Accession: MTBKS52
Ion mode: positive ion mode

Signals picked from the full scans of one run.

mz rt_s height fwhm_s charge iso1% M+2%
478.439 845 7.1e0 4 - - -
541.182 845 1.8e1 4 - - -
165.991 845 1.8e1 5 - - -
352.318 845 1.1e1 6 - - -
639.134 845 1.0e1 4 - - -
614.473 845 8.9e0 5 - - -
141.988 846 3.5e1 4 - - -
751.529 846 1.0e1 3 - - -
167.993 846 6.1e0 5 - - -
256.922 847 1.4e1 9 - - -
140.958 847 1.2e1 4 - - -
250.867 847 5.1e0 5 - - -
290.602 847 1.7e1 4 - - -
570.453 847 1.5e1 5 - - -
142.995 847 1.3e1 6 - - -
399.305 847 8.1e0 6 - - -
311.258 848 4.3e1 6 - - -
483.270 848 1.7e1 7 - - -
505.253 848 3.0e1 4 - - -
541.195 848 1.9e1 4 - - -
746.558 848 1.1e1 4 - - -
138.973 849 1.1e1 3 - - -
271.090 849 2.2e1 7 2 27 -
114.014 849 1.0e1 12 - - -
100.952 849 4.7e0 4 - - -
462.412 850 3.0e0 5 - - -
145.959 850 3.0e1 7 - - -
279.236 851 1.8e1 4 - - -
378.360 851 1.1e1 4 - - -
142.991 851 1.9e1 10 - - -
100.012 852 2.8e1 18 - - -
100.958 852 1.1e1 3 - - -
125.971 852 1.1e1 4 - - -
165.991 852 1.7e1 4 - - -
570.467 853 1.7e1 3 - - -
114.074 853 4.1e0 5 - - -
138.978 854 1.3e1 7 - - -
113.014 854 3.4e1 4 - - -
541.195 855 2.3e1 3 - - -
102.129 855 1.5e1 7 - - -
484.283 855 1.0e1 5 - - -
600.430 855 6.7e0 7 - - -
448.258 855 3.8e1 16 - - -
110.017 855 1.6e1 6 - - -
111.911 855 3.0e0 3 - - -
633.418 856 1.9e1 4 - - -
290.612 856 1.4e1 4 - - -
702.522 856 9.1e0 4 - - -
270.098 856 3.8e1 12 - - -
536.195 856 1.1e1 4 - - -
526.446 857 1.6e1 3 - - -
137.969 857 8.1e0 4 - - -
271.594 857 6.6e0 2 - - -
575.408 857 1.0e1 10 - - -
282.908 857 9.1e0 4 - - -
241.889 858 2.3e1 7 - - -
183.965 858 9.1e0 6 - - -
634.410 858 7.1e0 6 - - -
453.772 858 7.1e0 6 - - -
606.593 858 7.1e0 4 - - -
597.446 858 6.1e0 3 - - -
103.967 858 3.0e0 4 - - -
115.966 858 2.6e1 15 - - -
355.281 858 1.0e1 7 - - -
590.567 858 6.1e0 6 - - -
271.099 860 2.0e1 4 - - -
751.530 860 7.1e0 6 - - -
522.485 860 6.1e0 5 - - -
295.886 860 5.1e0 4 - - -
101.072 861 2.5e1 10 - - -
270.601 861 1.3e1 11 - - -
291.612 861 1.1e1 8 - - -
110.020 861 2.2e1 7 - - -
551.500 861 3.0e0 4 - - -
443.338 862 1.6e1 6 - - -
578.180 862 8.1e0 5 - - -
100.080 862 3.0e0 5 - - -
542.202 862 1.1e1 5 - - -
110.518 862 6.1e0 3 - - -
484.266 862 5.1e0 5 - - -
540.196 863 1.4e1 3 - - -
449.261 863 1.3e1 3 - - -
284.915 863 2.8e1 6 - - -
115.966 863 2.6e1 15 - - -
101.010 863 1.3e1 9 - - -
638.640 863 6.1e0 6 - - -
223.988 864 2.6e1 9 - - -
639.127 864 1.7e1 10 - - -
399.308 864 1.1e1 7 - - -
114.014 864 8.8e0 5 - - -
467.271 864 1.7e1 8 - - -
100.961 864 1.0e1 7 - - -
520.477 864 1.0e1 5 - - -
564.547 864 9.1e0 5 - - -
113.514 864 6.3e0 6 - - -
311.261 865 3.8e1 3 - - -
142.993 865 2.3e1 8 - - -
165.991 865 1.7e1 7 - - -
746.557 865 5.1e0 5 - - -
539.187 865 3.8e1 4 - - -
137.970 865 1.3e1 5 - - -
314.289 865 1.2e1 7 - - -
102.506 865 6.1e0 3 - - -
408.376 866 9.1e0 5 - - -
685.113 866 9.1e0 5 - - -
290.615 866 1.7e1 3 - - -
313.907 866 1.4e1 3 - - -
338.353 866 1.2e1 6 - - -
110.974 866 5.1e0 3 - - -
448.253 867 3.8e1 3 - - -
142.989 867 2.3e1 9 - - -
492.460 867 1.2e1 6 - - -
156.993 867 1.1e1 4 - - -
541.201 868 3.1e1 4 - - -
548.506 868 5.1e0 4 - - -
928.302 868 4.1e0 4 - - -
145.962 869 2.9e1 6 - - -
620.593 869 1.1e1 4 - - -
183.970 869 6.1e0 4 - - -
270.098 869 3.3e1 8 - - -
399.314 869 1.0e1 4 - - -
487.360 869 8.1e0 5 - - -
245.877 870 2.4e1 5 - - -
618.598 870 7.1e0 7 - - -
554.553 870 9.6e0 4 - - -
128.951 870 6.1e0 5 - - -
102.512 870 4.1e0 4 - - -
144.988 871 2.0e1 5 - - -
302.980 871 1.8e1 6 - - -
147.947 871 6.1e0 6 - - -
580.574 871 1.1e1 5 - - -
378.350 871 7.1e0 3 - - -
223.991 872 3.6e1 8 - - -
101.509 872 1.3e1 12 - - -
686.118 872 5.1e0 4 - - -
506.254 872 1.2e1 3 - - -
167.990 872 8.1e0 5 - - -
610.627 872 6.8e0 4 - - -
271.095 873 1.9e1 6 - - -
149.026 873 8.1e0 6 - - -
660.657 873 6.1e0 5 - - -
505.261 874 3.5e1 4 - - -
448.245 874 3.3e1 3 - - -
115.964 874 2.2e1 10 - - -
507.269 874 1.5e1 3 - - -
130.966 874 5.1e0 5 - - -
159.966 874 4.1e0 5 - - -
137.963 874 1.0e1 9 - - -
526.422 874 8.7e0 4 - - -
111.924 874 4.1e0 6 - - -
111.732 874 3.0e0 4 - - -
541.197 875 3.1e1 7 - - -
638.632 875 8.1e0 5 - - -
284.910 875 3.4e1 10 - - -
158.965 875 1.5e1 4 - - -
287.921 875 5.1e0 4 - - -
165.992 876 2.3e1 6 - - -
592.593 876 1.9e1 4 - - -
290.612 876 1.7e1 3 - - -
496.469 876 8.1e0 5 - - -
640.577 876 4.1e0 4 - - -
182.965 876 4.3e1 19 - - -
480.439 876 8.1e0 5 - - -
144.986 877 1.7e1 6 - - -
637.626 877 6.1e0 3 - - -
618.594 877 8.1e0 5 - - -
494.826 877 7.1e0 5 - - -
539.199 878 3.8e1 6 1 34 -
100.959 878 1.1e1 3 - - -
172.995 878 4.1e0 3 - - -
284.916 878 2.9e1 4 - - -
654.339 878 2.2e1 3 - - -
142.994 878 2.2e1 5 - - -
241.884 878 2.1e1 4 - - -
311.256 879 3.2e1 4 - - -
270.099 879 3.0e1 7 - - -
256.267 879 2.8e1 8 - - -
101.965 879 6.8e0 6 - - -
321.186 879 9.1e0 3 - - -
295.875 879 6.1e0 4 - - -
543.198 880 1.1e1 4 - - -
102.126 880 7.7e0 3 - - -
141.960 880 2.2e1 3 - - -
508.494 880 1.4e1 5 - - -
165.987 880 1.4e1 3 - - -
483.281 881 1.8e1 4 - - -
507.282 881 1.8e1 5 - - -
144.978 881 1.6e1 5 - - -
244.884 881 1.1e1 8 - - -
654.333 881 2.6e1 4 - - -
467.267 881 2.0e1 3 - - -
110.017 881 1.5e1 7 - - -
453.792 881 1.0e1 4 - - -
539.189 882 4.1e1 8 - - -
526.537 882 1.1e1 7 - - -
154.973 883 6.1e0 3 - - -
505.250 883 3.8e1 4 - - -
496.481 883 1.3e1 3 - - -
538.519 883 1.2e1 3 - - -
256.922 883 1.2e1 6 - - -
506.277 883 9.1e0 4 - - -
702.544 883 7.1e0 4 - - -
241.891 884 2.4e1 4 - - -
113.967 884 1.5e1 12 - - -
448.264 884 2.7e1 6 - - -
115.967 884 2.7e1 3 - - -
715.180 884 1.0e1 3 - - -
149.026 884 7.1e0 4 - - -
504.466 884 6.1e0 5 - - -
223.991 885 2.9e1 8 - - -
271.092 885 1.8e1 5 - - -
311.264 885 3.3e1 6 - - -
687.134 885 1.3e1 5 - - -
498.488 885 1.2e1 6 - - -
550.515 885 1.1e1 3 - - -
284.911 886 3.6e1 7 - - -
455.446 886 7.1e0 4 - - -
358.828 886 4.1e0 4 - - -
142.992 887 2.2e1 4 - - -
520.494 887 1.3e1 4 - - -
154.966 887 9.9e0 5 - - -
256.922 887 1.2e1 6 - - -
128.964 887 7.6e0 5 - - -
283.271 887 7.1e0 5 - - -
654.612 887 4.1e0 4 - - -
541.195 888 3.0e1 9 - - -
492.449 888 1.1e1 3 - - -
638.325 888 9.1e0 4 - - -
117.957 888 1.4e1 4 - - -
538.529 888 1.2e1 5 - - -
141.985 889 3.9e1 4 - - -
102.130 889 1.6e1 10 - - -
490.458 889 1.0e1 5 - - -
140.961 889 9.5e0 3 - - -
114.069 889 5.1e0 5 - - -
136.018 889 3.0e0 4 - - -
507.273 889 1.2e1 5 - - -
636.629 889 1.0e1 6 - - -
125.974 889 9.1e0 8 - - -
616.563 889 9.1e0 6 - - -
630.602 889 6.0e0 4 - - -
270.093 890 2.0e1 7 - - -
149.022 890 7.1e0 3 - - -
507.460 890 5.6e0 5 - - -
145.958 890 3.2e1 19 - - -
188.984 890 6.1e0 4 - - -
560.520 891 7.1e0 4 - - -
466.272 891 2.2e1 7 - - -
494.475 891 1.8e1 14 - - -
685.133 891 1.0e1 4 - - -
178.990 891 7.1e0 4 - - -
597.616 891 7.1e0 3 - - -
519.483 891 5.0e0 5 - - -
539.195 892 2.8e1 8 - - -
510.493 892 1.5e1 4 - - -
101.970 892 8.5e0 8 - - -
111.964 892 4.1e0 3 - - -
313.277 892 3.7e1 4 - - -
660.627 892 1.1e1 10 - - -
580.238 892 4.1e0 3 - - -
313.903 893 1.8e1 3 - - -
496.477 894 1.8e1 12 - - -
138.978 894 1.4e1 5 - - -
100.960 894 1.2e1 8 - - -
554.562 894 2.3e1 9 - - -
158.968 894 1.8e1 4 - - -
506.267 894 1.1e1 4 - - -
302.899 894 7.6e0 4 - - -
634.629 895 1.6e1 7 - - -
593.577 895 1.0e1 4 - - -
102.079 895 8.1e0 5 - - -
494.811 895 1.8e1 6 - - -
604.596 896 1.2e1 4 - - -
110.934 896 5.1e0 5 - - -
578.560 896 1.9e1 5 - - -
295.899 896 7.1e0 7 - - -
505.249 897 2.8e1 6 - - -
564.546 897 2.2e1 10 1 59 -
510.498 897 1.8e1 4 - - -
117.961 897 1.7e1 8 - - -
652.694 897 9.1e0 3 - - -
112.966 897 8.1e0 3 - - -
470.478 897 8.1e0 6 - - -
313.270 898 3.4e1 5 - - -
604.583 898 1.7e1 3 - - -
215.897 898 1.1e1 4 - - -
147.954 898 1.0e1 7 - - -
102.083 898 7.1e0 6 - - -
639.148 898 1.0e1 5 - - -
532.481 899 1.3e1 5 - - -
102.506 899 1.1e1 4 - - -
112.471 899 7.3e0 4 - - -
608.602 899 1.5e1 8 - - -
512.530 899 1.1e1 4 - - -
270.098 899 9.1e0 4 - - -
313.278 900 3.0e1 6 - - -
634.633 900 2.0e1 3 - - -
337.175 900 1.5e1 4 - - -
927.239 900 1.2e1 4 - - -
258.903 900 1.1e1 6 - - -
101.969 900 1.5e1 7 - - -
111.735 900 1.0e1 3 - - -
282.911 901 1.0e1 3 - - -
115.965 901 4.2e1 15 - - -
620.612 901 1.9e1 7 - - -
110.020 902 3.7e1 7 - - -
156.992 902 1.8e1 6 - - -
247.884 902 1.4e1 4 - - -
336.329 902 9.1e0 4 - - -
241.889 902 3.0e1 8 - - -
182.189 902 9.4e0 7 - - -
117.965 903 2.7e1 3 - - -
536.515 903 1.9e1 9 - - -
564.555 903 1.7e1 5 - - -
494.480 903 1.4e1 5 - - -
154.963 903 1.2e1 5 - - -
125.968 903 1.1e1 3 - - -
595.602 903 1.1e1 9 - - -
495.466 903 8.8e0 3 - - -
337.272 903 6.1e0 3 - - -
453.782 904 3.7e1 6 - - -
482.456 904 1.9e1 5 - - -
568.567 904 1.9e1 5 - - -
136.024 904 1.1e1 6 - - -
658.645 904 8.1e0 3 - - -
244.889 904 2.6e1 10 - - -
562.526 904 2.2e1 2 - - -
492.458 904 1.2e1 5 - - -
619.609 904 8.1e0 4 - - -
114.016 905 2.7e1 18 - - -
494.807 905 2.1e1 5 - - -
102.129 905 1.8e1 11 - - -
313.273 905 3.0e1 4 - - -
539.193 905 1.8e1 5 - - -
109.515 905 1.4e1 4 - - -
124.965 905 1.1e1 12 - - -
651.636 905 1.1e1 4 - - -
544.484 905 1.0e1 5 - - -
524.510 906 2.3e1 3 - - -
102.509 906 1.3e1 7 - - -
125.974 906 1.0e1 9 - - -
505.247 906 2.2e1 6 - - -
313.907 906 1.9e1 2 - - -
642.599 906 8.4e0 4 - - -
659.605 906 8.1e0 4 - - -
516.448 906 8.1e0 5 - - -
111.369 906 6.1e0 5 - - -
581.572 907 1.3e1 4 - - -
111.681 907 9.5e0 5 - - -
109.520 907 8.1e0 8 - - -
112.417 907 7.1e0 4 - - -
110.019 907 4.1e1 32 - - -
592.586 907 2.9e1 7 - - -
103.958 907 2.0e1 8 - - -
480.458 907 1.2e1 5 - - -
532.490 908 1.6e1 4 - - -
563.525 908 1.1e1 7 - - -
100.961 908 2.1e1 16 - - -
518.467 908 1.2e1 4 - - -
138.982 909 3.0e1 3 - - -
546.513 909 2.0e1 12 - - -
688.689 909 7.6e0 5 - - -
467.270 909 1.1e1 3 - - -
100.112 909 1.0e1 5 - - -
117.965 910 2.6e1 6 - - -
648.634 910 2.0e1 5 - - -
634.638 910 1.9e1 5 - - -
534.513 910 1.8e1 5 - - -
112.637 910 8.1e0 5 - - -
508.495 910 2.8e1 5 - - -
102.507 910 1.9e1 3 - - -
602.553 910 1.7e1 7 - - -
706.719 910 9.1e0 4 - - -
586.531 911 1.7e1 4 - - -
561.512 911 1.1e1 5 - - -
447.251 911 1.0e1 4 - - -
101.965 911 1.9e1 6 - - -
258.907 911 1.4e1 4 - - -
117.961 912 2.5e1 15 - - -
644.610 912 1.2e1 2 - - -
666.687 912 8.1e0 5 - - -
606.597 912 2.4e1 5 - - -
137.966 912 1.9e1 11 - - -
524.517 913 2.6e1 9 - - -
103.957 913 1.8e1 3 - - -
609.622 913 1.1e1 6 - - -
577.540 913 8.6e0 3 - - -
101.010 913 4.1e1 22 - - -
138.978 913 3.4e1 7 - - -
593.574 913 1.6e1 4 - - -
591.254 913 1.5e1 4 - - -
124.085 913 5.1e0 7 - - -
632.617 914 2.2e1 5 - - -
584.509 914 1.3e1 3 - - -
183.964 914 1.4e1 4 - - -
185.996 914 1.1e1 4 - - -
618.598 915 2.3e1 5 - - -
534.501 915 2.2e1 7 - - -
607.593 915 1.5e1 6 - - -
572.515 915 1.3e1 7 - - -
